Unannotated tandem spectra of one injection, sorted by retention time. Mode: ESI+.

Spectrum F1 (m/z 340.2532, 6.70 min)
  peak_mz Intensity
 292.1955       100
 320.2251        44
 207.0956        41
 291.2001        41
 293.2035        41
 337.2362        40
 140.0321        38
 147.1142        38
 330.0221        36
 280.1230        35
 161.9872        34
 298.1748        30
 137.1323        29
 290.0773        29
 269.1333        28
 288.1522        27
 338.2162        26
 338.2775        26
 105.0669        26
 273.1863        26
 316.1320        26
 308.1242        25
 277.2145        25
 282.1514        25
 319.2245        24
 323.2150        24
 223.1360        24
 262.0610        23
 273.1370        23
 309.1379        23
 318.1695        23
 242.0527        22
 184.2362        22
 201.1469        22
 252.1297        22
 275.1994        22

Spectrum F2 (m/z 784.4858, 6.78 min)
  peak_mz Intensity
 425.1351       100
 426.1375        37
 382.2691        30
 427.1420        13
 383.2765         9
 421.2373         7
 172.1343         7
 398.2377         6
 428.3154         6
 288.2130         6
 313.1743         5
 242.2137         5
 371.6944         5
 499.1339         5
 725.8933         5
 301.1059         5
 780.3806         5
 371.1520         5
 422.2997         5
 426.2087         5
 767.2131         5
 331.1870         5
 158.9600         4
 165.1298         4
 239.1239         4
 403.1606         4
 583.3661         4
 764.3389         4
 485.0671         4
 271.0954         4
 295.1521         4
 378.1825         4
 429.1411         4
 674.8500         4
 715.4293         4
 745.3153         4

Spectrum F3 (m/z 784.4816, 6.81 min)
  peak_mz Intensity
 425.1344       100
 426.1405        39
 382.2707        30
 427.1393        16
 383.2828        13
 782.3320        10
 436.2121        10
 293.7212         9
 117.0708         9
 389.1334         9
 512.5360         9
 458.2045         8
 382.1625         8
 470.8683         8
 312.8148         8
 165.1296         7
 288.9220         7
 219.1148         7
 220.9299         7
 175.1414         7
 462.2340         7
 589.3689         7
 643.3336         7
 691.2662         7
 423.3589         7
 430.2732         7
 455.2407         6
 324.8299         6
 364.2474         6
 237.0727         6
 294.9364         6
 420.2736         6
 439.1593         6
 444.2360         6
 188.7793         6
 366.2133         6

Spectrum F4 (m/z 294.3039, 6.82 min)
  peak_mz Intensity
 123.1193       100
 125.1299        71
 109.1034        65
 189.1631        62
 231.1063        59
  84.9599        58
 184.1675        56
 202.0510        55
 235.0950        52
 196.1677        49
 203.0819        49
 210.2210        49
 156.1304        48
 165.1580        48
 170.1509        48
 218.2559        48
 278.1086        48
 192.8723        46
 207.1727        45
 160.1388        44
  91.0517        43
 172.9368        43
 214.9148        43
  95.0845        42
 107.9613        42
  93.0696        41
 198.1780        41
 217.0289        38
 241.0818        38
 274.2167        38
 281.1664        38

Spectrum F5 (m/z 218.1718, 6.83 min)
  peak_mz Intensity
 184.1121       100
 105.0687        77
 193.1149        71
 200.1185        52
 180.0819        51
 177.0163        48
 185.1178        47
 200.2140        47
 197.9764        44
 177.9946        41
 203.0592        40
 209.1278        40
 192.0304        39
 133.0391        38
 161.9999        37
 186.0340        36
 190.0119        35
 151.0043        34
 214.0551        34

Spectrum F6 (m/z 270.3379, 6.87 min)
  peak_mz Intensity
 268.2629       100
 177.1600         8
 142.1206         5
 229.9762         5
 249.1873         5
 169.1064         5
 119.0838         5
 149.1297         5
 184.1647         5
 216.8031         4
 256.9740         4
 268.3073         4
 225.2142         4
 170.1533         4
 121.0986         4
 231.1394         4
 252.1138         4
 147.1197         4
 241.1156         4
 130.1176         4
 176.9678         4
 180.8515         4
 195.1753         4
 225.1527         4
 198.1834         4
 143.1217         4
 156.1328         4
 226.2168         3
 242.1455         3
 215.1451         3

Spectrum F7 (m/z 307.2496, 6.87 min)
  peak_mz Intensity
 305.1614       100
 194.0567        49
 241.0745        46
 216.1122        45
 279.1845        44
 283.9087        43
 159.1104        42
 199.1454        41
 297.0694        40
 277.2165        39
 245.1582        37
 273.1237        37
 305.1173        37
 268.2004        36
 245.1146        35
 289.2373        34
 207.0651        31
 272.1479        31
 219.9400        30

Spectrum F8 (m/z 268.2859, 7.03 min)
  peak_mz Intensity
 170.1536       100
 171.1206        66
 184.0691        58
 239.2043        58
 143.1291        50
 217.8214        50
 128.1124        48
 252.1966        48
 125.1324        46
 184.1716        46
 119.9651        45
 147.9975        45
 254.8642        45
 135.1142        44
 235.2113        44
  66.9319        43
 171.1519        42
 261.1057        42
  79.0402        41
 122.0708        41
 137.1326        41
 177.1752        41
 212.2008        41
 139.0757        40
 155.1026        40
 226.1216        40
 239.2289        40
 184.1960        39
 214.1049        39
 233.2198        39
 111.0828        38
 185.1744        38
 264.0850        38
 195.1746        37
 147.0887        35
 193.2071        34

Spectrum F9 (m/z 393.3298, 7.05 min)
  peak_mz Intensity
 333.2741       100
 391.2386        52
 369.0566        48
 131.0888        46
 303.6737        46
 197.0258        42
 260.1516        39
 362.1855        38
 156.0933        37
 391.1860        37
 388.8715        35
 261.2086        34
 353.0310        33
 269.1239        32
 391.2948        32
 301.1858        31
 377.2975        31
 293.2073        30
 324.0889        30
 279.7006        29
 360.3324        29
 197.0761        29
 241.2180        29
 324.1391        29
 355.6903        29
 291.8895        28
 105.0027        27
 149.0207        27
 315.1956        27
 342.8984        27
 227.1394        27
 303.2058        27
 335.2847        27
 207.1028        26
 316.1678        26
 267.0226        25

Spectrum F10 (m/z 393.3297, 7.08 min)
  peak_mz Intensity
 333.2783       100
 350.1321        51
 379.1473        51
 323.2048        50
 300.9235        46
 257.2362        46
 324.6695        45
 380.1398        42
 153.0555        41
 337.7303        41
 361.3000        41
 321.2404        40
 133.1013        39
 185.9094        39
 235.1289        39
 356.2873        39
 374.3044        39
 165.1250        38
 179.9673        38
 266.0806        38
 273.1835        38
 145.0974        37
 315.9875        37
 391.2838        37
 283.2187        37
 377.2551        37
 377.3633        37
 309.1735        36
 378.2567        36
 313.1678        34
 331.2668        34
 335.2963        34
 391.2183        33
 169.0188        32
 224.1273        32
 370.2273        32

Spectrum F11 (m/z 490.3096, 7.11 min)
  peak_mz Intensity
 278.2018       100
 288.9165        85
 487.3642        74
 487.0287        66
 442.1887        59
 134.9995        56
 307.1928        55
 439.3731        55
 488.5341        55
 424.1916        54
 447.2786        52
 365.1489        51
 447.3375        51
 212.0948        48
 264.8615        47
 429.3337        47
 299.1208        46
 420.7480        46
 350.9441        45
 169.1403        44
 411.8451        44
 282.1284        41
 319.1787        41
 475.2144        41
 282.2755        40
 451.1669        40
 426.3009        28

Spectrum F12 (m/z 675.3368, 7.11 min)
  peak_mz Intensity
 348.2868       100
 349.2895        52
 382.2679        16
 673.4095         6
 401.9475         6
 641.7868         6
 164.0350         5
 294.2973         5
 337.1746         5
 279.1750         5
 403.1971         5
 197.1376         5
 599.3536         5
 383.0548         5
 288.9296         5
 318.1806         5
 331.1803         5
 175.1129         5
 206.9481         5
 350.2102         5
 367.1821         5
 614.4460         5
 209.1839         4
 220.9334         4
 235.0525         4
 340.1736         4
 345.2459         4
 133.9796         4
 207.0966         4
 250.1593         4
 313.2733         4
 364.7308         4
 401.2298         4
 572.3849         4
 262.9254         4
 299.1277         4

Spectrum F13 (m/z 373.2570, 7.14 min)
  peak_mz Intensity
 371.1617       100
 170.1511        51
 294.3156        50
 228.8886        48
 257.8492        40
 268.2889        40
 305.1491        40
 122.0532        37
 135.1175        37
 168.0681        37
 337.1161        36
 322.3064        36
 217.1318        34
 293.2141        33
 319.1858        33
 143.0862        32
 184.0367        32
 371.2814        31
 197.0063        31
 261.1892        31
 309.0964        30
 249.7441        29
 160.0715        27

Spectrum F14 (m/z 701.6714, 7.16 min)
  peak_mz Intensity
 348.2870       100
 376.3206        24
 382.2720        17
 349.2915        13
 377.3258        12
 371.1585        12
 377.1858        12
 158.9646        11
 208.1150        11
 301.0894        11
 543.3629         9
 397.2823         9
 613.3868         9
 245.1558         8
 401.2542         8
 498.7708         8
 562.7675         8
 430.9158         8
 592.7670         8
 632.9916         8
 265.1371         8
 282.9113         8
 309.1458         8
 560.3533         8
 655.7500         8
 213.0902         8
 396.2994         8
 659.4084         8
 680.3939         8
 479.1965         7
 179.0690         7
 190.1302         7
 350.3131         7
 657.4019         7
 698.2536         7
 508.3213         7

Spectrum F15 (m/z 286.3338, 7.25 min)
  peak_mz Intensity
 284.3314       100
 284.2933        64
 268.3063        62
 110.9883        60
 220.9377        59
 238.1865        59
 226.1303        58
 193.1101        53
 146.0215        50
 149.1323        49
 150.1229        49
 169.1066        47
 260.1257        47
 247.9203        45

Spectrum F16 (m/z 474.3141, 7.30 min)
  peak_mz Intensity
 338.2463       100
 438.2968        37
 411.3441        30
 426.3001        27
 436.2377        26
 162.9942        26
 233.1495        26
  58.0836        25
 328.2642        25
 197.1290        24
 179.0766        23
 254.7463        23
 210.0883        22
 161.0952        22
 305.9139        22
 410.6865        22
 400.2081        21
 159.1156        20
 184.0904        20
 371.1385        20
 178.1140        19
 343.1302        19
 400.0266        18
 472.2952        18
 335.1859        18
 469.2211        18
 465.8910        17
 457.2729        17
 439.2966        15
 352.1358        15

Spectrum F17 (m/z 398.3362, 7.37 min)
  peak_mz Intensity
 372.2198       100
 338.2431        97
 355.2115        72
 105.0700        62
 373.2309        56
 317.2635        54
 227.1369        48
 354.2085        44
 325.2791        42
 287.1401        41
 369.1941        41
 251.0696        36
 345.7560        35
 313.1535        34
 362.2724        34
  59.0062        34
 318.2662        33
 187.0695        31
 288.2336        31
 339.2530        31
 383.3040        31
 326.7881        31
 216.0950        30
 390.2276        30
 364.2672        29
 377.6607        29
 276.1148        28
 224.9083        26
 191.0282        26
 301.3756        26
 341.2092        26
 344.2112        26
 364.2065        26
 370.8513        26
 185.1287        25
 363.3033        25

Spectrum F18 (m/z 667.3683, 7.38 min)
  peak_mz Intensity
 316.2634       100
 354.2194        65
 593.2751        51
 348.2856        43
 349.2891        28
 352.2375        28
 652.2901        26
 449.2036        22
 105.0700        19
 353.2466        19
 317.2658        19
 565.2737        19
 218.1591        18
 594.2822        18
 355.2192        16
 356.2152        16
 623.2873        15
 653.2846        15
 475.2186        15
 550.2669        15
 649.2988        15
 477.1906        14
 318.2728        14
 338.2514        13
 531.7965        13
 122.0993        12
 161.0946        11
 621.2800        11
 181.1222        11
 205.1373        11
 296.7784        11
 315.1143        11
 554.2930        11
 201.0935        10
 350.1840        10
 350.2660        10

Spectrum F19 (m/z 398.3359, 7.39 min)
  peak_mz Intensity
 354.2074       100
 396.2368        70
 215.0813        64
 355.2138        64
 372.2144        58
 198.0997        57
 339.2530        53
 197.0649        50
 219.1359        50
 263.1835        50
 396.2909        50
 109.1014        48
 105.0669        46
 370.1926        46
 373.2191        46
 216.0950        44
 338.2520        44
 161.0997        43
 317.2600        43
 330.9485        43
 229.0692        42
 251.1200        42
 355.1425        42
 377.1698        41
 339.2896        40
 366.2846        40
 361.1523        38
 271.1547        37
 381.1528        37
 324.2751        36
 273.1504        34
 297.1728        34
 390.2323        34
 391.2134        34
 396.4414        34

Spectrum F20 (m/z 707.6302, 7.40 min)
  peak_mz Intensity
 392.3132       100
 262.1766        55
 393.3168        22
 263.1808        10
 374.3033         5
 221.1779         4
 192.1344         4
 391.2385         4
 394.3208         3
 396.2877         3
 236.1611         2
 354.2477         2

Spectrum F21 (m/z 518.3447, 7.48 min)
  peak_mz Intensity
 235.1326       100
 437.2831        74
 436.2801        68
 237.0885        53
 143.0528        50
 194.1207        50
 442.2429        47
 481.5680        47
  95.0477        45
 243.9409        45
 263.0156        45
 481.5200        45
 428.4146        44
 347.8272        43
 479.2954        43
 336.1814        43
 480.2415        42
 234.1564        41
 480.7082        41
 511.8120        41
 516.2942        41
 476.1385        39
 142.1641        38
 467.2235        38
 472.2751        38
 161.0996        37
 241.1591        36
 286.2574        36
 333.1456        36
 406.3233        36
 475.2141        36
 119.0861        35
 201.0173        35
 206.0788        35
 338.2444        35
 479.3422        35

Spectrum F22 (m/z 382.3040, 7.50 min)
  peak_mz Intensity
 304.2611       100
 305.2625        33
 282.2788        26
 285.1746        17
 101.0016        16
 275.2062        14
 359.2037        12
 339.2405        12
 359.1721        11
 283.2824        10
 221.9044        10
 303.1792        10
 359.7431         9
 242.1923         8
 344.7614         8
 229.2141         7
 267.1656         7
 353.1765         7
 147.1272         7
 307.2659         7
 357.1137         7
 171.1179         7
 340.2408         7
 312.1050         7
 321.2008         7
 149.1299         7
 191.1519         7
 322.2651         7
 303.7151         6
 356.2156         6
 148.0748         6
 215.1775         6
 243.1283         6
 344.2333         6
 365.3173         6
 284.2813         6

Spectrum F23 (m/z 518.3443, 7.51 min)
  peak_mz Intensity
 436.2819       100
 235.1292        69
 159.0831        55
 437.2864        54
 338.2422        45
 384.9145        39
 303.1849        38
 380.3063        38
 289.1555        36
 300.6748        35
 462.9412        34
 473.2500        34
 269.1451        32
 383.2611        32
 472.0315        31
  63.9191        30
 285.1748        30
 464.6724        30
 155.0608        28
 156.0012        28
 402.4941        28
 438.2658        28
 515.3926        28
 516.2919        27
 201.0991        26
 343.3295        26
 388.0752        26
 297.1075        26
 219.0269        25
 229.1746        25
 291.1536        25
 346.1187        25
 371.2919        25
 415.1263        25
 457.3669        25
 190.1656        24

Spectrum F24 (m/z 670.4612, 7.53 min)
  peak_mz Intensity
 610.3802       100
 611.3839        32
 164.1064        29
 368.2173        23
 335.1585        13
 369.2220        13
 271.1646        11
 197.1274         8
 451.2624         6
 392.3127         6
 325.1717         6
 612.3880         5
 404.2145         5
 469.2657         5
 275.1364         5
 405.2200         5
 165.1081         5
 225.1220         4
 483.2852         4
 262.1782         4
 425.2739         4
 265.1535         4
 511.2772         4
 434.2634         4
 353.2620         3
 336.1604         3
 250.1403         3
 232.0936         3
 485.2897         3
 667.3834         3
 529.2861         3
 429.2774         3
 158.1175         3
 149.0824         3
 272.1666         3
 379.3036         3

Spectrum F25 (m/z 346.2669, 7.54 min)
  peak_mz Intensity
 304.2604       100
 305.2639        26
 344.2273        11
 267.1615        11
 285.1709        10
 105.0557         6
 173.1384         6
 207.1227         6
 242.1458         5
 134.0648         5
 122.0707         5
 151.0190         5
 322.2732         5
 315.2166         5
 149.8476         5
 307.1248         5
 294.1755         4
 177.1276         4
 148.1135         4
 318.2798         4
 200.1578         4
 164.1048         4
 303.2195         4
 241.0016         4
 286.1665         4
 326.2019         4
 312.1402         3
 313.1780         3
 303.1826         3

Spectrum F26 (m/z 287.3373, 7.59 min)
  peak_mz Intensity
 267.1638       100
 285.1708        84
 220.9364        78
 146.1250        55
 248.1900        52
 275.2065        51
 153.1318        48
 173.0338        48
 171.1544        47
 285.2866        45
 131.0865        43
 161.0240        43
 229.2183        43
 268.1586        43
 194.1208        42
 285.3494        39
 285.7629        39
 273.2116        28

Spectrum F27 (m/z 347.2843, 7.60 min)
  peak_mz Intensity
 304.2606       100
 305.2635        31
 303.1851        11
 285.1769        10
 318.2332         7
 334.6503         6
 165.8234         6
 327.1797         6
 267.1622         5
 314.1784         5
 255.0955         5
 152.9222         5
 345.2420         5
 269.1070         5
 164.1032         5
 138.0892         5
 243.1280         4
 286.0920         4
 105.0698         4
 198.2366         4
 344.2285         4
 149.8303         4
 281.0894         4
 247.9043         4
 316.2592         4
 317.2755         4
 217.1225         4
 229.1200         4
 300.8503         4
 343.1815         4
 300.9228         4
 268.1710         4
 345.2894         4
 322.2657         3

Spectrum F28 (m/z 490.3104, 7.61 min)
  peak_mz Intensity
 144.1064       100
 442.1920        95
 488.3071        84
 455.3004        81
 424.1743        75
 267.1618        73
 242.3003        70
 365.1376        70
 221.1341        67
 421.1717        67
 487.6909        67
 367.9443        65
 184.8902        63
 188.1648        63
 364.1868        63
 454.2862        63
 159.0828        62
 167.1224        62
 247.1311        60
 277.2827        60
 173.0753        59
 191.1076        59
 274.0056        59
 403.1364        59
 275.1728        57
 488.0953        57
 241.1959        56
 278.2079        56
 365.0911        56
 487.3483        56
 488.2794        51
 487.2786        46

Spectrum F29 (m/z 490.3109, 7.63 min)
  peak_mz Intensity
 288.9227       100
 487.3543        64
 330.2499        61
 378.2251        58
 375.2321        56
 435.1411        55
 157.0840        54
 159.0779        53
 465.2855        53
 356.9102        52
 155.1003        51
 462.6796        51
 488.2275        51
 137.0937        50
 216.1153        50
 370.2305        49
 487.2388        49
 333.2470        48
 367.6851        48
 425.1956        48
 469.9453        48
 258.0150        47
 291.1492        47
 293.2849        47
 344.8979        47
  96.8837        46
 173.0807        46
 209.0801        46
 144.0636        45
 144.0970        45
 338.6885        45
 359.1242        45
 207.1712        44
 434.2492        44
 241.2764        43
 250.2660        43

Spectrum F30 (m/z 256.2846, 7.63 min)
  peak_mz Intensity
 229.2135       100
 230.9731        98
 129.9951        96
 109.0681        82
 201.1808        82
 235.9652        82
 102.0870        78
 195.0726        76
 189.1598        71

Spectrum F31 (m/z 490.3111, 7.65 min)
  peak_mz Intensity
 487.3614       100
 454.2885        63
 427.3165        62
 392.3718        53
 466.9061        53
 302.2298        51
 272.1027        50
 304.9374        50
 277.1543        49
 449.1494        49
 352.1719        48
 194.1127        47
 305.2619        47
 235.0344        46
 368.1783        46
 144.1021        45
 313.7175        45
 373.7735        45
 488.3155        44

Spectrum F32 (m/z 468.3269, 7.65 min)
  peak_mz Intensity
 436.2609       100
 438.2600        48
 466.5332        37
 437.2626        29
 176.1072        19
 165.0902        18
 215.0636        16
 156.0574        14
 213.0654        14
 177.0908        14
 194.1163        12
 212.0822        12
 195.0536        12
 230.0924        11
 326.1573        11
 400.2943        11
 158.0936        10
 338.2353        10
 149.0961         9
 106.0678         9
 195.1214         9
 338.1914         9
 424.7987         9
 144.0304         8
 144.1523         8
 116.0208         8
 414.3024         8
 194.0627         8
 147.0791         8
 291.1634         8
 359.3060         8
 383.2850         8
 146.0962         7
 401.2940         7
 351.2912         7
  54.0438         7

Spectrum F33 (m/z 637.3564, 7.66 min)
  peak_mz Intensity
 338.2462       100
 577.2856        17
 547.2688        17
 339.2502        15
 325.2732        11
 635.4116        11
 410.1674         9
 448.2180         8
 559.3598         8
 325.2257         8
 504.2515         8
 214.1254         8
  98.9493         7
 446.2865         7
 477.2229         7
 313.1750         7
 388.2011         7
 326.2671         7
 413.2640         7
 438.2065         7
 475.2174         7
 382.1522         7
 559.3928         7
 356.2255         6
 511.0254         6
 430.9055         6
 581.2213         6
 445.2152         6
 312.2602         6
 432.9202         6
 476.2201         6
 491.1523         6
 578.2914         6
 385.1766         6
 387.1825         6
 474.2611         6

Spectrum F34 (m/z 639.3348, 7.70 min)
  peak_mz Intensity
 338.2460       100
 579.2583        93
 580.2556        70
 339.2491        59
 325.2692        42
 551.2162        37
 505.2211        32
 323.2620        28
 479.2055        26
 325.1644        25
 340.2470        25
 355.2237        23
 325.2111        22
 521.2971        21
 226.9571        20
 606.2780        20
 636.4598        20
 611.2612        20
 521.2092        20
 506.2470        19
 220.1032        19
 252.1112        19
 327.1552        18
 637.2963        18
 357.1779        18
 535.2465        17
 541.2911        17
 551.2612        17
 189.0451        17
 197.1292        17
 285.8268        17
 362.2726        17
 547.7728        17
 277.1673        17
 285.1443        16
 329.2531        16

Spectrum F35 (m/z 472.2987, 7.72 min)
  peak_mz Intensity
 436.2804       100
 437.2788        35
 438.2791        29
 470.2739        26
 469.2863        25
 267.9696        22
 304.2605        21
 387.1587        19
 404.2514        19
 380.4152        18
 406.9536        18
 185.8768        18
 209.8723        18
 271.1482        17
 352.7506        17
 413.2313        17
 414.1905        17
 375.1363        17
 229.0361        17
 132.0840        16
 214.0779        16
 258.1560        16
 221.9313        16
 290.2099        16
 177.0907        16
 226.0737        16
 231.1005        16
 271.2400        16
 143.0244        15
 440.2620        15
 451.8308        15
 467.2663        15
 213.0793        15
 301.0753        15
 469.1570        15
 161.1042        15

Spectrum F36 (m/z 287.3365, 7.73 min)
  peak_mz Intensity
 220.9364       100
 215.1251        64
 257.1659        61
 170.1874        58
 172.0798        58
 237.1989        56
 245.1244        54
 248.1615        54
 285.2989        54
 140.1101        53
 248.2997        53
 275.7183        49
 208.0660        47
 179.0316        45
 211.2062        45
 243.0882        44
 267.1588        44
  81.9932        42
 169.1015        42
 284.3352        41
 285.1749        40

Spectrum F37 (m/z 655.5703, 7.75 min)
  peak_mz Intensity
 338.2451       100
 339.2482        26
 340.2610        15
 341.2602         8
 653.2888         6
 521.4134         4
 337.2037         4
 465.2430         4
 299.2550         4
 318.7379         4
 440.1324         3
 202.0625         3
 375.2825         3
 609.6856         3
 377.2200         3
 602.0746         3
 579.3081         3
 640.4112         3
 211.1743         3
 391.2763         3
 282.1517         3
 313.1605         3
 341.3886         3
 574.2952         3
 576.1516         3
 153.1243         3
 251.1673         3
 351.2870         3
 449.2796         3
 499.3167         3
 522.8365         3
 181.0552         3
 205.1173         3
 262.9737         3
 278.1519         3
 343.2126         3

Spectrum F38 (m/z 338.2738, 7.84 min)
  peak_mz Intensity
 273.1801       100
 289.8676        51
 275.2064        48
  82.0544        41
 190.0724        41
 221.1879        40
 167.0430        39
 194.0930        38
 199.0475        38
 241.1036        38
 295.2482        38
 254.2831        38
 271.1580        37
 274.1972        37
 335.2883        37
 217.1464        36
 296.9362        36
 311.1919        36
 331.2092        36
 313.2838        35
 189.1573        34
 287.1470        33
 292.9041        33
 334.2871        33
 336.1779        33
 299.9404        31
 319.3071        28

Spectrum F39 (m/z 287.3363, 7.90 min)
  peak_mz Intensity
 189.1631       100
 207.1718        73
 190.1700        55
 285.2979        55
 210.1516        41
 283.2351        39
 121.1029        34
 133.8227        34
 133.1010        31
 127.1455        30
 189.0173        30
 109.0982        29
 234.1560        29
 124.1236        28
 240.1093        28
 268.3013        28
 253.2144        28
 243.1466        27
 263.0571        27
 149.9911        26
 189.1897        26
 135.1125        26
 136.1182        26
 165.1604        25
 201.9236        25
 254.2191        25
 107.0801        24
 111.1140        24
 143.1049        24
 162.1390        24
 206.9162        24
 220.9286        24
 150.1373        24
 185.0282        24

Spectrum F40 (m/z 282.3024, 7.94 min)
  peak_mz Intensity
 184.1690       100
 253.2086        92
 265.2556        78
 211.1368        69
 244.1783        59
 149.0207        58
 189.1704        58
 237.1896        57
 207.2173        54
 135.1209        51
 213.0377        49
 247.2422        49
 198.1827        47
 126.1002        46
 148.8434        46
 160.1264        46
 208.2181        46
 240.2671        46
 100.0190        45
 111.1174        45
 208.0918        45
 248.0552        45
 121.0988        43
 131.0888        43
 141.1223        43
 269.0521        43
 143.9062        42
 201.1585        42
 205.1944        42
 103.9594        41
 133.9865        41
 246.1816        41
  97.0622        40
 280.1534        40
 280.1900        40
 142.1215        39

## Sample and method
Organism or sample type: Cyanobacteria
Mass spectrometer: maXis
Preparation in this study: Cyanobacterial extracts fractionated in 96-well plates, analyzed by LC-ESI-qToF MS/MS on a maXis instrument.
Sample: method: LC-ESI-qToF MS/MS, maXis
Title: Cyanobacteria
